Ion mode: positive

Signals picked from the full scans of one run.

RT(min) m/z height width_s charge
2.99 256.954 3.4e3 23 -
2.99 832.930 3.2e3 3 -
3.00 666.546 1.7e4 2 -
3.00 666.350 1.6e4 3 -
3.00 666.754 1.0e4 2 -
3.00 666.146 8.7e3 2 -
3.00 555.628 7.7e3 3 -
3.00 832.680 3.8e3 2 2
3.00 167.549 5.1e3 76 -
3.02 316.054 2.1e4 2 -
3.02 88.952 2.1e4 1 -
3.02 188.919 1.2e4 1 -
3.02 318.877 1.1e4 2 -
3.02 100.112 7.6e3 2 -
3.02 231.907 7.4e3 14 -
3.02 273.951 6.7e3 4 -
3.02 280.095 5.9e3 2 -
3.02 77.037 4.3e3 1 -
3.02 275.982 3.3e3 3 -
3.02 167.012 2.0e4 70 -
3.02 126.990 5.7e3 80 -
3.02 508.025 3.7e3 2 -
3.02 507.776 3.4e3 3 2
3.03 783.852 1.1e4 2 2
3.03 535.551 5.8e3 2 3
3.03 608.385 8.3e3 2 1
3.03 613.340 4.8e3 2 -
3.03 652.358 4.2e3 2 3
3.04 236.999 5.3e3 50 -
3.04 123.040 1.4e4 264 -
3.04 218.151 6.8e3 29 -
3.05 199.187 4.8e3 153 -
3.06 360.211 3.6e3 2 -
3.06 539.789 3.2e3 3 2
3.07 515.419 2.6e4 2 1
3.08 231.904 5.4e3 2 -
3.08 491.730 9.7e3 2 2
3.08 557.329 3.6e3 4 -
3.09 556.987 4.6e3 3 -
3.09 652.410 5.1e3 2 -
3.09 326.063 3.8e3 2 -
3.10 505.592 7.0e3 3 3
3.11 243.206 1.8e4 2 1
3.11 726.339 3.9e3 3 2
3.12 470.760 1.0e4 2 2
3.12 218.977 4.1e3 4 -
3.12 282.903 3.6e3 17 -
3.12 422.554 3.5e3 2 3
3.13 282.907 3.5e3 3 -
3.14 256.954 3.4e3 7 -
3.14 273.166 1.6e4 3 1
3.14 713.420 1.4e4 2 -
3.14 713.683 8.6e3 2 3
3.15 357.215 7.1e3 3 2
3.15 231.904 5.9e3 3 -
3.15 229.139 1.6e4 6 1
3.15 217.104 8.6e3 4 -
3.15 173.080 4.0e3 3 -
3.15 559.344 3.8e3 2 -
3.16 260.185 5.0e3 2 -
3.16 358.713 8.8e3 2 2
3.16 217.107 7.3e3 3 -
3.17 433.555 3.4e3 2 -
3.17 204.103 4.3e3 2 -
3.19 231.907 6.2e3 2 -
3.19 729.220 4.0e3 3 3
3.19 495.683 3.6e3 2 2
3.19 729.048 3.3e3 2 3
3.20 188.068 4.3e3 4 -
3.20 729.210 3.7e3 3 3
3.21 273.955 5.4e3 15 -
3.22 271.114 5.6e3 2 -
3.22 452.227 3.6e3 2 -
3.22 272.933 9.3e3 37 -
3.23 783.403 3.6e3 2 3
3.24 236.070 3.3e3 9 -
3.25 645.596 7.1e3 2 2
3.25 645.342 5.1e3 3 2
3.25 339.047 6.4e3 2 -
3.25 167.548 4.7e3 75 -
3.26 231.910 5.8e3 4 -
3.26 450.039 3.4e3 2 -
3.26 259.203 2.3e4 3 1
3.26 218.974 4.1e3 15 -
3.27 203.063 1.2e4 4 -
3.27 158.189 4.3e3 2 -
3.27 406.048 7.1e3 2 -
3.27 666.344 3.9e3 2 2
3.28 231.907 6.1e3 5 -
3.28 149.044 3.8e3 2 -
3.28 554.282 3.8e3 2 -
3.28 553.781 1.3e4 3 -
3.28 553.528 1.0e4 3 2
3.28 165.046 7.1e3 158 -
3.28 737.700 5.5e3 2 3
3.28 279.219 4.1e3 2 -
3.28 256.168 3.4e3 2 -
3.29 255.944 1.7e4 18 -
3.30 184.002 1.5e4 251 -
3.30 299.109 1.7e4 2 1
3.30 255.942 1.4e4 4 -
3.30 315.075 3.7e3 2 -
3.32 712.152 7.9e3 5 -
3.32 996.612 4.5e3 5 -
3.32 713.835 4.2e3 4 -
3.32 756.367 4.1e3 3 -
3.32 767.085 3.7e3 5 -
3.32 857.473 3.6e3 4 -
3.32 819.047 3.5e3 4 -
3.33 185.114 1.4e4 3 -
3.33 830.511 9.8e3 3 -
3.33 830.677 8.8e3 2 -
3.33 756.027 7.5e3 2 -
3.33 944.064 7.0e3 4 -
3.33 907.021 6.1e3 2 -
3.33 771.240 5.7e3 3 -
3.33 755.856 4.7e3 2 3
3.33 944.402 4.5e3 4 -
3.33 940.519 3.6e3 4 -
3.33 774.601 3.3e3 2 -
3.33 939.848 2.7e4 4 -
3.33 939.738 1.9e4 4 3
3.33 940.185 1.9e4 4 -
3.33 705.560 1.7e4 3 -
3.33 712.010 1.0e4 3 -
3.33 849.859 9.1e3 2 -
3.33 849.965 6.8e3 4 -
3.33 705.727 6.0e3 3 -
3.33 943.956 5.2e3 2 3
3.33 907.224 5.1e3 3 -
3.33 651.440 4.9e3 3 -
3.33 713.947 4.9e3 4 3
3.33 714.732 4.8e3 2 -
3.33 779.519 4.4e3 3 -
3.33 996.406 4.4e3 3 -
3.33 906.824 4.4e3 2 1
3.33 850.162 3.9e3 3 -
3.33 942.404 3.9e3 5 -
3.33 664.807 3.9e3 3 -
3.33 942.290 3.6e3 2 -
3.33 779.790 3.3e3 4 -
3.34 939.632 1.4e4 3 3
3.34 772.692 7.9e3 4 -
3.34 846.569 6.9e3 4 -
3.34 906.103 5.5e3 3 -
3.34 848.270 5.4e3 5 -
3.34 996.510 5.4e3 5 -
3.34 779.706 4.0e3 3 -
3.34 943.838 3.5e3 3 3
3.34 830.760 5.8e3 3 -
3.34 769.794 5.5e3 3 -
3.34 708.384 4.9e3 3 -
3.34 714.054 4.2e3 4 -
3.34 846.666 3.7e3 3 -
3.34 942.522 3.3e3 3 -
3.35 895.817 5.2e3 2 -
3.35 746.347 4.1e3 2 3
3.35 240.150 2.3e4 2 -
3.35 895.622 5.5e3 2 -
3.35 257.975 5.0e3 6 -
3.35 895.421 4.9e3 2 -
3.35 746.519 4.5e3 3 3
3.36 850.269 3.9e3 5 -
3.36 870.013 5.5e3 2 -
3.36 870.209 5.0e3 2 -
3.36 725.175 4.5e3 2 -
3.36 869.810 4.3e3 2 -
3.36 725.010 3.5e3 2 3
3.36 703.266 3.3e3 2 -
3.36 690.619 3.2e3 2 3
3.37 594.547 8.9e3 2 -
3.37 594.294 6.7e3 2 2
3.37 792.056 3.6e3 2 3
3.37 870.409 3.3e3 2 -
3.38 341.129 4.3e3 3 -
3.38 588.166 4.0e3 3 -
3.38 588.000 3.5e3 3 3
3.39 655.955 1.8e4 3 -
3.39 830.355 7.5e3 4 -
3.39 726.913 4.0e3 2 -
3.39 787.166 3.3e3 2 -
3.39 656.155 1.8e4 2 -
3.39 819.692 1.5e4 2 2
3.39 819.939 1.4e4 2 -
3.39 656.353 1.1e4 3 -
3.39 655.754 1.1e4 2 1
3.39 819.439 8.4e3 2 1
3.39 656.558 6.0e3 3 -
3.39 663.544 5.3e3 2 1
3.39 663.743 5.1e3 2 -
3.39 922.504 4.2e3 3 -
3.39 829.422 3.8e3 3 -
3.39 663.344 3.7e3 2 -
3.39 786.920 3.5e3 2 2
3.39 834.951 3.5e3 3 -
3.40 881.226 9.0e3 5 -
3.41 932.946 1.5e4 4 -
3.41 922.615 4.3e3 4 -
3.41 755.234 3.4e3 3 -
3.41 991.248 2.3e4 2 -
3.41 922.838 3.2e3 3 -
3.42 881.446 5.1e3 3 -
3.42 732.384 3.8e3 2 -
3.42 881.337 7.8e3 5 -
3.42 388.190 4.4e3 3 -
3.43 203.063 1.7e4 2 1
3.43 614.573 3.3e3 2 -
3.43 158.190 7.0e3 2 -
3.44 842.597 4.4e3 2 -
3.44 760.582 4.2e3 11 -
3.44 842.805 3.9e3 1 -
3.44 406.050 3.3e3 2 -
3.44 255.945 1.4e4 8 -
3.45 640.992 3.9e3 2 -
3.45 991.560 6.3e3 2 -
3.45 845.808 5.5e3 2 -
3.46 846.010 8.4e3 2 -
3.46 846.214 6.9e3 2 -
3.46 846.411 4.8e3 2 -
3.46 273.951 5.2e3 3 -
3.47 991.251 8.4e3 3 -
3.47 760.659 7.5e3 1 2
3.47 760.410 5.0e3 2 2
3.47 835.004 4.2e3 3 -
3.48 834.610 6.5e3 2 -
3.48 834.402 5.3e3 3 1
3.48 834.810 4.9e3 1 -
3.48 218.977 3.9e3 3 -
3.48 701.823 3.3e3 2 2
3.48 255.945 1.6e4 4 -
3.48 304.247 9.9e3 2 1
3.48 720.791 3.4e3 2 2
3.49 808.992 4.8e3 2 -
3.49 809.196 4.7e3 2 -
3.49 808.796 4.0e3 2 -
3.50 331.208 9.2e3 3 1
3.50 760.587 4.7e3 2 -
3.51 98.984 4.6e3 3 -
3.52 198.939 1.8e4 1 -
3.52 318.878 1.5e4 2 -
3.52 188.919 1.4e4 1 -
3.52 231.907 7.8e3 10 -
3.52 273.955 7.5e3 5 -
3.52 100.111 5.6e3 2 -
3.52 77.038 5.1e3 2 -
3.52 216.949 3.6e3 32 -
3.52 282.903 3.6e3 5 -
3.54 882.888 1.7e4 2 2
3.54 171.148 9.7e3 3 -
3.54 901.862 4.2e3 2 2
3.54 614.564 3.3e3 2 -
3.54 601.583 1.1e4 3 3
3.54 893.880 4.1e3 2 2
3.54 620.254 3.7e3 2 2
3.55 712.050 5.9e3 2 3
3.56 678.774 1.7e4 2 -
3.56 678.572 1.7e4 2 -
3.56 848.215 1.4e4 3 -
3.56 847.959 1.4e4 2 2
3.56 678.972 1.1e4 2 -
3.56 678.370 8.2e3 2 -
3.56 847.709 7.6e3 2 1
3.56 679.174 6.1e3 2 -
3.56 686.364 5.1e3 3 -
3.56 857.696 4.7e3 2 -
3.56 686.565 3.4e3 2 -
3.56 648.766 6.7e3 2 1
3.56 976.727 4.1e3 2 -
3.56 976.479 3.9e3 2 2
3.56 218.974 3.8e3 12 -
3.57 608.301 5.0e3 2 3
3.59 805.632 3.8e3 2 -
3.59 282.903 3.6e3 4 -
3.59 805.878 3.4e3 2 -
3.60 476.905 4.5e3 2 3
3.60 695.880 7.6e3 2 2
3.60 714.853 3.4e3 2 2
3.60 706.875 3.3e3 2 2
3.61 607.552 6.4e3 3 2
3.61 236.168 6.2e3 5 -
3.61 257.979 5.1e3 10 -
3.61 607.301 5.0e3 3 2
3.62 149.058 1.4e4 3 -
3.62 217.104 5.0e3 3 -
3.62 295.048 5.0e3 2 -
3.62 199.129 6.2e3 1 -
3.63 646.576 2.7e4 3 2
3.63 861.423 7.4e3 2 3
3.63 656.062 4.5e3 3 2
3.63 646.324 1.9e4 3 2
3.63 525.050 4.5e3 2 -
3.63 655.810 3.6e3 2 2
3.64 312.153 4.9e3 2 -
3.64 371.264 4.6e3 21 -
3.65 789.182 7.7e3 2 -
3.65 231.907 6.5e3 10 -
3.65 788.681 4.2e3 2 -
3.65 922.310 3.8e3 2 -
3.65 768.421 7.4e3 3 -
3.65 703.572 6.8e3 19 -
3.65 331.204 6.0e3 2 -
3.65 768.253 5.3e3 3 3
3.65 921.707 5.2e3 3 -
3.65 768.755 4.9e3 2 -
3.65 273.955 4.7e3 5 -
3.65 234.203 4.6e3 2 -
3.65 257.975 4.5e3 3 -
3.65 256.954 3.8e3 34 -
3.66 922.103 5.2e3 3 -
3.66 921.698 4.7e3 2 -
3.66 255.945 1.5e4 26 -
3.66 272.936 9.5e3 3 -
3.67 916.887 3.7e3 3 -
3.68 737.734 2.4e4 2 -
3.68 885.082 2.4e4 3 -
3.68 884.277 1.4e4 2 1
3.68 892.270 1.1e4 2 -
3.68 743.558 8.0e3 3 3
3.68 892.068 6.7e3 3 -
3.68 917.289 4.8e3 2 -
3.68 917.088 4.8e3 2 -
3.68 764.241 4.6e3 2 3
3.68 892.660 4.4e3 3 -
3.68 747.401 3.9e3 3 -
3.68 889.072 3.8e3 2 -
3.68 743.391 3.5e3 2 -
3.68 255.010 3.5e3 24 -
3.68 740.901 3.3e3 2 3
3.68 737.064 1.3e4 2 1
3.68 743.726 1.0e4 2 -
3.68 892.467 6.9e3 2 -
3.68 744.060 6.5e3 3 -
3.68 892.672 5.0e3 2 -
3.68 764.413 4.9e3 3 2
3.68 273.951 4.9e3 9 -
3.68 637.628 4.1e3 2 -
3.68 741.070 3.9e3 3 -
3.68 637.764 3.5e3 3 -
3.69 257.975 4.9e3 7 -
3.70 761.580 3.9e3 3 -
3.71 726.644 6.4e3 2 -
3.71 726.390 4.3e3 2 2
3.72 761.587 3.9e3 6 -
3.73 814.837 1.5e4 2 -
3.73 255.942 1.5e4 8 -
3.73 814.637 1.3e4 2 -
3.73 815.038 1.1e4 2 -
3.73 815.236 6.4e3 2 -
3.73 814.438 5.2e3 3 1
3.73 822.430 3.7e3 2 -
3.74 282.903 4.0e3 31 -
3.74 337.226 8.8e3 2 1
3.75 231.904 6.3e3 4 -
3.76 326.084 1.2e4 2 1
3.76 837.452 1.3e4 2 -
3.76 837.249 1.1e4 2 1
3.76 837.651 9.9e3 2 -
3.76 837.853 5.9e3 2 -
3.77 853.263 6.2e3 2 -
3.77 907.898 5.3e3 2 -
3.77 908.096 5.0e3 1 -
3.77 837.051 4.9e3 3 1
3.77 756.581 4.3e3 2 3
3.77 907.692 4.0e3 3 -
3.77 853.460 8.6e3 2 -
3.77 767.901 8.5e3 2 1
3.77 765.407 7.9e3 3 3
3.77 946.697 7.9e3 2 -
3.77 892.992 7.7e3 2 2
3.77 747.409 7.6e3 2 -
3.77 653.074 7.5e3 3 -
3.77 918.284 7.4e3 3 -
3.77 893.246 7.1e3 3 2
3.77 907.889 6.6e3 3 -
3.77 946.297 6.6e3 3 -
3.77 946.904 6.4e3 3 -
3.77 773.162 6.2e3 3 2
3.77 910.922 5.9e3 2 -
3.77 789.260 5.8e3 3 -
3.77 756.744 5.8e3 3 2
3.77 929.265 5.7e3 2 -
3.77 747.608 5.6e3 3 -
3.77 933.760 4.9e3 3 2
3.77 929.065 4.6e3 3 1
3.77 747.812 4.2e3 3 -
3.77 834.418 3.8e3 2 1
3.77 772.916 3.6e3 2 2
3.78 921.681 2.5e4 2 1
3.78 768.070 2.2e4 2 3
3.78 921.882 2.0e4 2 -
3.78 768.570 2.0e4 2 -
3.78 921.477 1.7e4 2 1
3.78 922.082 1.4e4 2 -
3.78 658.777 1.2e4 2 -
3.78 658.633 1.2e4 2 -
3.78 765.575 1.1e4 2 3
3.78 918.485 1.1e4 2 -
3.78 922.283 1.0e4 2 -
3.78 918.685 9.5e3 3 -
3.78 788.919 9.1e3 3 -
